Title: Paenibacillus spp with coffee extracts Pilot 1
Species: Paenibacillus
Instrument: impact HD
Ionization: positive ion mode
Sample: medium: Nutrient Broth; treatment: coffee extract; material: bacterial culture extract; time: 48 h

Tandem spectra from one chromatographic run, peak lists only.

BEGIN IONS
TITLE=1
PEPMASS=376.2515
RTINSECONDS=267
376.2508 100
302.1749 54
292.1884 42
209.1113 32
110.0428 30
218.1107 16
303.1764 15
120.0543 15
275.1619 14
293.1806 14
129.0758 11
84.0490 11
126.0286 9
208.1274 8
70.0319 8
351.1423 7
136.0523 7
112.0594 7
END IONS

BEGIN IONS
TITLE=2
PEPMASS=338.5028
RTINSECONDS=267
110.0434 100
244.1491 34
129.0768 34
120.0550 22
130.0609 20
147.0899 18
111.0467 15
292.9716 15
226.1379 13
84.0487 12
96.0510 12
98.9459 12
70.0313 11
217.1152 11
86.0651 11
313.1765 10
251.1017 10
266.1470 9
END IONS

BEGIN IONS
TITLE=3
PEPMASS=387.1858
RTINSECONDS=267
174.9946 100
110.0428 32
331.1194 28
70.0308 25
275.0548 20
84.0491 17
120.0543 15
129.0758 15
86.0653 11
112.0576 9
193.0062 8
231.0643 8
332.1249 7
147.0945 7
98.9493 6
167.0700 6
175.9973 6
166.0378 6
END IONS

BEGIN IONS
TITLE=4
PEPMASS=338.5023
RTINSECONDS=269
110.0438 100
129.0765 46
244.1489 42
84.0488 40
120.0547 33
70.0313 27
147.0904 25
130.0616 22
217.1145 22
292.9751 21
111.0468 16
136.0495 12
256.9487 12
274.9624 12
167.0970 11
155.0700 10
226.1014 10
226.1407 10
END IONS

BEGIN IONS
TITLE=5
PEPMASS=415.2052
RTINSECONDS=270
119.0588 100
120.0621 13
135.0556 13
107.0573 12
91.0241 5
133.0401 3
117.0426 3
END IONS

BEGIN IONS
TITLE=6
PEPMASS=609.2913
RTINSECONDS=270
195.0686 100
119.0589 56
135.0556 26
196.0714 11
120.0620 6
138.0419 4
107.0567 4
136.0577 3
437.1891 3
129.0296 3
281.1259 3
147.0414 2
END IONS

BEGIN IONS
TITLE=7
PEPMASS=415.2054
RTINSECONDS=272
119.0587 100
120.0616 13
135.0553 12
107.0571 11
91.0239 6
117.0421 3
133.0395 2
110.0430 2
136.0575 2
END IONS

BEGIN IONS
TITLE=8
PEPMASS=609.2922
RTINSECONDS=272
195.0687 100
119.0587 57
135.0554 26
196.0713 13
120.0617 9
138.0411 6
107.0565 4
437.1857 4
129.0294 3
136.0581 3
147.0409 2
END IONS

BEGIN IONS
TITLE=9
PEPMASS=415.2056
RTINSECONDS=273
119.0585 100
107.0565 13
120.0603 13
135.0561 12
84.0499 8
129.0761 8
110.0430 8
91.0238 7
371.2025 5
70.0323 5
136.0523 5
353.1930 4
391.1400 4
86.0656 3
155.0575 3
133.0380 3
175.1002 3
259.1082 2
END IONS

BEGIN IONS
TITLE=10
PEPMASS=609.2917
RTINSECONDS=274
195.0687 100
119.0587 65
135.0559 21
196.0723 10
120.0594 9
129.0773 6
86.0647 5
110.0435 5
84.0496 5
169.1128 5
437.1853 5
226.1377 4
70.0319 4
211.1272 4
212.1232 4
286.1622 4
159.0700 4
245.1124 4
END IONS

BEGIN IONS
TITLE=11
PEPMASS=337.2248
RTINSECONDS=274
110.0432 100
84.0493 33
70.0310 22
120.0543 21
129.0769 17
98.9469 11
130.0600 10
167.0948 9
147.0897 9
292.9734 8
96.0540 7
244.1505 7
226.0939 7
86.0639 7
122.0692 7
195.0943 6
231.1084 6
116.9574 6
END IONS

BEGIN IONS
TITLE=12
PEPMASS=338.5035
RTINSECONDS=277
110.0433 100
120.0543 44
129.0769 34
244.1485 28
147.0900 23
84.0494 21
70.0308 19
98.9466 17
217.1178 15
155.0684 14
133.0405 14
292.9742 13
240.1141 11
130.0593 10
231.1056 9
203.0946 9
245.1522 9
86.0645 9
END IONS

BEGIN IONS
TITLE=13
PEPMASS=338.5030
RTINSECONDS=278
110.0435 100
120.0549 44
129.0764 39
244.1483 39
70.0317 34
84.0491 28
147.0888 25
283.0783 23
130.0609 15
155.0673 13
111.0470 13
274.9652 13
195.0628 12
292.9757 11
86.0655 11
102.0260 10
226.1114 9
157.0858 9
END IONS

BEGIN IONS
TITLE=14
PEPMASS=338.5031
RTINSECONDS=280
110.0438 100
244.1512 43
70.0312 42
120.0538 39
129.0763 34
84.0494 27
283.0804 25
147.0908 19
130.0609 16
256.9511 16
266.1440 16
292.9734 15
313.1779 13
84.0124 13
231.1046 12
104.9636 11
248.1336 11
274.9594 11
END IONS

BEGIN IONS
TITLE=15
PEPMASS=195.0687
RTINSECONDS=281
138.0416 100
195.0683 27
110.0435 25
123.0168 17
83.0287 8
109.0115 5
139.0446 4
154.0517 4
98.0309 3
124.0852 2
111.0286 2
END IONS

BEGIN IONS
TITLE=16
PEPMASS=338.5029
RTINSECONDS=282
110.0428 100
70.0310 47
120.0535 31
244.1513 27
292.9722 27
84.0498 26
129.0768 25
98.9453 18
240.1190 15
147.0916 14
130.0611 12
256.9492 12
136.0523 12
115.0595 12
266.1460 11
104.9628 11
176.0978 10
84.0135 10
END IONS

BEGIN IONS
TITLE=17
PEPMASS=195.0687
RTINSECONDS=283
138.0415 100
110.0435 32
195.0683 29
123.0168 16
83.0287 10
154.0499 5
109.0120 4
139.0441 4
70.0316 4
98.0303 3
69.0107 2
END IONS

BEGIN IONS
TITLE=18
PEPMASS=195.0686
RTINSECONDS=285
138.0416 100
110.0434 27
195.0688 26
123.0163 16
83.0286 8
109.0116 5
70.0316 4
139.0450 4
154.0510 4
98.0300 2
END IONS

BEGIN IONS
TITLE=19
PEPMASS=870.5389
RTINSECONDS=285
325.2019 100
320.1492 98
438.2895 90
86.0655 25
439.2923 18
326.2061 16
321.1552 15
155.0589 14
297.2034 12
254.1974 11
433.2396 9
551.3742 9
410.2957 7
223.0900 6
70.0324 5
552.3784 4
401.2724 4
127.0605 3
END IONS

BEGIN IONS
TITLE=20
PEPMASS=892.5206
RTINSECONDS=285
892.5204 100
745.4470 14
746.4529 7
747.4482 2
455.2309 1
511.2476 1
229.1399 1
681.3889 1
72.0494 1
129.0752 1
523.3224 1
545.3729 1
809.4374 1
890.4496 1
END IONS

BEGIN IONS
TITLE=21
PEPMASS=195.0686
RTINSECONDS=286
138.0416 100
110.0436 28
195.0690 23
123.0163 16
83.0292 7
109.0112 5
154.0505 5
139.0438 5
70.0314 3
98.0310 3
69.0106 3
111.0269 2
153.0413 2
END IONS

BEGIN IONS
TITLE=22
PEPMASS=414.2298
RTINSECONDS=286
414.2296 100
396.2191 37
397.2210 9
119.0577 8
110.0435 7
329.1621 7
133.0408 6
84.0496 5
129.0758 4
136.0528 4
70.0324 4
156.0508 3
373.2186 3
112.0590 2
398.2323 2
115.0554 2
182.9312 2
155.0576 2
END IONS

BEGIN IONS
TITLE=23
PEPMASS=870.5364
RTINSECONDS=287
325.2022 100
320.1491 83
438.2893 77
86.0658 19
439.2946 17
326.2054 17
433.2358 14
321.1531 13
297.2027 13
551.3845 13
155.0602 12
70.0304 6
552.3853 5
156.0623 4
254.1944 4
223.0903 4
166.0646 4
229.1373 3
END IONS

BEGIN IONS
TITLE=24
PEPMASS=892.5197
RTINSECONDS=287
892.5192 100
745.4464 15
746.4548 6
320.1435 4
545.3754 3
747.4662 2
76.8878 2
211.1291 2
127.0616 2
END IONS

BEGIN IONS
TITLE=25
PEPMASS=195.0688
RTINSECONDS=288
138.0416 100
110.0434 26
195.0683 23
123.0167 17
83.0288 7
139.0435 5
109.0110 4
154.0499 4
98.0308 3
69.0111 2
70.0316 2
124.0856 2
END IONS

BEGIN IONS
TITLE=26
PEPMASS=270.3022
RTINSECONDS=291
270.3019 100
158.1673 46
156.1521 7
159.1699 5
136.0393 5
167.0385 3
156.0557 2
120.0556 2
211.0941 2
116.9588 2
157.0640 1
211.1248 1
84.0495 1
115.0588 1
END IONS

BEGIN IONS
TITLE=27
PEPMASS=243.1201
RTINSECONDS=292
98.9465 100
116.9596 42
120.0548 21
134.9717 18
152.9826 16
154.0510 13
110.0435 9
124.0597 8
176.9872 6
98.0291 6
70.0311 5
170.0362 4
181.0734 4
148.0594 3
86.0629 3
130.9762 3
END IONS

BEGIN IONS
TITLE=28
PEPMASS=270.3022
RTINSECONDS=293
270.3021 100
158.1681 56
159.1720 7
156.1521 7
136.0381 2
110.0442 1
END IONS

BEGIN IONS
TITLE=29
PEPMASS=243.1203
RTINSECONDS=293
98.9461 100
116.9588 49
134.9723 15
120.0540 14
154.0505 12
110.0425 10
152.9865 8
243.1242 6
172.0891 6
120.9537 6
124.0600 5
84.0490 5
98.0310 5
103.0279 4
176.9964 3
END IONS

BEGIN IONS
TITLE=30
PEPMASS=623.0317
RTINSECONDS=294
540.0035 100
623.0316 75
477.9852 35
558.0150 33
393.9635 23
475.9897 23
455.9821 23
415.9671 15
413.9704 14
331.9434 13
541.0052 10
289.9305 8
351.9516 8
457.9805 6
269.9239 5
395.9602 5
373.9566 5
291.9254 5
END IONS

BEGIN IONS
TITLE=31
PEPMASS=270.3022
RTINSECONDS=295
270.3018 100
158.1678 54
159.1717 6
156.1508 5
END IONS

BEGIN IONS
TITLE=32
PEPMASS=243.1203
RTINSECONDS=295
98.9456 100
116.9590 43
120.0554 22
154.0525 20
134.9699 15
110.0434 8
124.0612 6
99.9493 5
152.9861 5
84.0494 4
103.0282 4
70.0306 4
71.9189 4
156.0535 4
153.0416 4
155.0604 3
END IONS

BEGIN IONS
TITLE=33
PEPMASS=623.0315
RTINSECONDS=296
540.0031 100
623.0315 78
477.9850 37
558.0156 32
393.9641 26
475.9887 23
455.9822 21
413.9696 16
415.9663 15
331.9438 13
351.9513 11
541.0061 10
289.9305 8
457.9775 6
287.9352 6
353.9467 6
269.9245 6
333.9388 5
END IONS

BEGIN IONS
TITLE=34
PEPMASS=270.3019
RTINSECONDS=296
270.3015 100
158.1677 53
159.1702 5
156.1504 5
136.0356 5
84.0503 3
123.0909 1
110.0428 1
166.0397 1
END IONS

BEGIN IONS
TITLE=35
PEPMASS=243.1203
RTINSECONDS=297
98.9458 100
116.9588 52
120.0550 21
134.9714 18
98.0299 12
124.0604 11
110.0450 9
154.0519 8
70.0318 5
83.0291 5
71.9177 4
93.0141 4
197.0676 4
84.0484 4
176.9833 4
END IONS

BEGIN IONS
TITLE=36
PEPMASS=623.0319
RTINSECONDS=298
540.0036 100
623.0309 79
477.9853 41
558.0150 34
393.9634 29
475.9892 23
455.9828 22
415.9643 16
413.9698 16
331.9431 16
351.9523 10
541.0059 9
289.9305 9
457.9774 6
329.9480 6
373.9565 5
478.9844 5
287.9348 5
END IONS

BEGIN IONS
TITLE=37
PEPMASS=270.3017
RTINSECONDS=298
270.3012 100
158.1673 46
110.0435 10
156.1525 9
136.0351 8
120.0535 6
84.0485 5
159.1740 5
98.9493 4
130.0404 4
130.9747 3
141.0786 3
END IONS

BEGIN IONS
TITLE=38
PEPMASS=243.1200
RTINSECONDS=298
98.9460 100
116.9585 45
120.0536 26
134.9719 19
154.0504 19
124.0610 9
70.0310 7
86.0671 7
98.0307 6
152.9803 5
71.9192 5
139.9790 4
110.0474 4
197.1066 4
END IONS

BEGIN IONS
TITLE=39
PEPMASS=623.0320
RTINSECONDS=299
540.0042 100
623.0316 74
477.9846 43
558.0147 36
393.9633 27
475.9902 27
455.9824 22
413.9704 18
331.9438 14
415.9657 13
351.9504 10
541.0069 9
289.9306 9
290.9152 8
457.9786 7
353.9463 6
287.9353 6
125.9661 6
END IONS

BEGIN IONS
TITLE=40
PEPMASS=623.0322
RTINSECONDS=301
540.0043 100
623.0321 80
477.9854 39
558.0148 32
393.9646 25
475.9890 24
455.9821 20
413.9717 15
415.9663 15
331.9442 12
541.0072 10
351.9510 10
289.9324 8
457.9789 6
125.9659 5
290.9156 5
291.9269 5
353.9478 5
END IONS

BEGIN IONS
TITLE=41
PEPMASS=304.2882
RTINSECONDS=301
91.0240 100
212.2194 79
194.0984 51
304.2886 49
213.2226 13
110.0336 11
129.0747 9
156.1515 9
92.0268 9
250.1654 8
70.0308 5
112.0578 5
195.1072 4
84.0470 4
58.0324 4
64.9432 3
120.0543 3
214.2272 3
END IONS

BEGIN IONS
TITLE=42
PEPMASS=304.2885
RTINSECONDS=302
91.0239 100
212.2198 60
304.2871 30
194.0983 18
213.2237 10
110.0319 4
120.0558 3
92.0280 3
84.0498 3
195.1009 3
250.1660 2
END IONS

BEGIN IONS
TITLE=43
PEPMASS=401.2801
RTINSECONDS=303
401.2790 100
110.0440 20
104.9634 9
120.0546 9
140.0575 9
84.0509 8
148.9881 8
345.1903 7
98.9369 6
115.9344 6
254.1341 6
86.0652 6
197.0819 6
245.9253 6
70.0314 6
317.2061 6
332.2512 6
166.0361 5
END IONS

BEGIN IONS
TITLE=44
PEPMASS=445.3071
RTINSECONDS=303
445.3065 100
120.0527 14
86.0666 11
110.0420 7
195.0688 6
443.1976 6
235.1037 6
296.1236 6
419.1750 6
130.9762 6
129.0755 5
140.0461 5
203.0611 5
138.0419 5
206.0871 5
84.0479 5
155.0605 4
180.0608 4
END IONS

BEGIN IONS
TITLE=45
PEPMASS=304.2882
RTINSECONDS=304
91.0240 100
212.2199 74
304.2881 32
194.0979 15
213.2214 6
110.0309 6
70.0312 5
120.0540 4
110.0458 4
92.0269 3
140.0565 3
142.9098 3
136.0526 2
250.1649 2
86.0666 2
195.1020 2
END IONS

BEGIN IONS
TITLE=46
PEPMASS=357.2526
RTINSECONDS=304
357.2539 100
110.0432 16
256.9498 16
95.0560 9
120.0545 9
129.0754 8
109.0756 7
320.2418 7
156.0491 6
70.0320 6
169.1139 6
355.1991 5
256.2114 5
136.0499 5
END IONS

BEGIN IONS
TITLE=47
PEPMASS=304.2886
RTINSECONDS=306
91.0235 100
212.2188 86
304.2891 28
213.2231 16
92.0269 12
84.0481 6
110.0419 6
120.0576 5
302.2938 4
138.0478 3
235.1018 3
214.2234 3
90.9473 3
64.9467 3
END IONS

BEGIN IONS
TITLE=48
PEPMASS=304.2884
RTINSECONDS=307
91.0241 100
212.2198 78
304.2883 32
110.0427 19
213.2245 15
64.9442 10
84.0497 8
92.0268 7
120.0522 6
181.0783 5
116.0442 5
136.0543 5
129.0773 4
END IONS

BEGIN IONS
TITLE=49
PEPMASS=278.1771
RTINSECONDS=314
148.9999 100
218.0932 15
191.0674 12
233.1158 11
204.0771 9
105.0410 8
150.0054 7
155.0658 6
205.0814 6
91.0232 6
117.0424 6
120.0546 5
179.0670 5
121.0135 5
203.0699 5
123.0543 4
133.0774 4
70.0330 4
END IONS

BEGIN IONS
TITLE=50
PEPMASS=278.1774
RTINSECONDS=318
148.9999 100
191.0661 12
150.0047 11
218.0922 11
121.0017 10
155.0620 8
233.1151 7
204.0760 7
117.0401 7
278.1783 6
205.0823 6
91.0233 5
105.0398 5
193.0815 4
203.0655 4
179.0586 3
178.0594 3
129.0468 3
END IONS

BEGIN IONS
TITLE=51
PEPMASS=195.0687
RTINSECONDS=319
138.0418 100
110.0434 30
195.0685 26
123.0165 22
83.0290 7
109.0127 5
98.0303 4
154.0507 4
139.0454 3
124.0867 2
69.0111 2
END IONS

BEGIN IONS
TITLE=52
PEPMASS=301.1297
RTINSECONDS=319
299.3380 100
298.3354 42
186.2016 21
158.1681 16
187.2061 10
159.1707 7
110.0419 4
84.0482 2
END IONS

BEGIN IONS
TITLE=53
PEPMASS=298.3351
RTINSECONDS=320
298.3346 100
186.2022 23
158.1684 23
187.2043 4
159.1709 3
184.1857 2
156.1554 1
110.0432 1
120.0521 1
105.0421 1
END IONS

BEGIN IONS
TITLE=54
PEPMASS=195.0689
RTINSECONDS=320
138.0418 100
110.0434 25
195.0681 24
123.0172 16
83.0290 5
109.0125 5
139.0443 4
154.0502 3
70.0314 3
98.0312 2
END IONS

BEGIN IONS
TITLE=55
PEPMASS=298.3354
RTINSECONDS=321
298.3351 100
186.2014 22
158.1677 19
184.1871 3
187.2039 3
159.1712 2
156.1532 2
84.0491 1
110.0446 1
98.9473 1
END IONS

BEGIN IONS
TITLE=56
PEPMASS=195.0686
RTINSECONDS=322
138.0416 100
110.0436 29
195.0688 25
123.0166 16
109.0120 6
83.0298 6
139.0443 5
70.0317 4
154.0490 3
98.0313 3
111.0280 3
END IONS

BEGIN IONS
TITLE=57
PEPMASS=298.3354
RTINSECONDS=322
298.3345 100
186.2018 22
158.1677 21
156.1499 3
184.1872 2
187.2068 2
159.1714 2
END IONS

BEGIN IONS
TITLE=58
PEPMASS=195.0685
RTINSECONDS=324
138.0417 100
110.0431 24
195.0683 23
123.0166 15
83.0285 9
154.0508 6
139.0447 6
109.0116 6
98.0310 3
69.0104 2
END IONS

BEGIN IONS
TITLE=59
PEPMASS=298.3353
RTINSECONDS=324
298.3348 100
186.2020 22
158.1681 20
187.2059 3
159.1721 3
156.1517 2
184.1844 1
84.0487 1
71.0518 1
98.9469 1
120.0554 1
END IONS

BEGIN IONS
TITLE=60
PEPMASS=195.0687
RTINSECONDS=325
138.0416 100
110.0432 26
195.0688 24
123.0165 18
83.0284 9
139.0432 6
154.0507 5
109.0103 4
98.0304 4
70.0325 3
END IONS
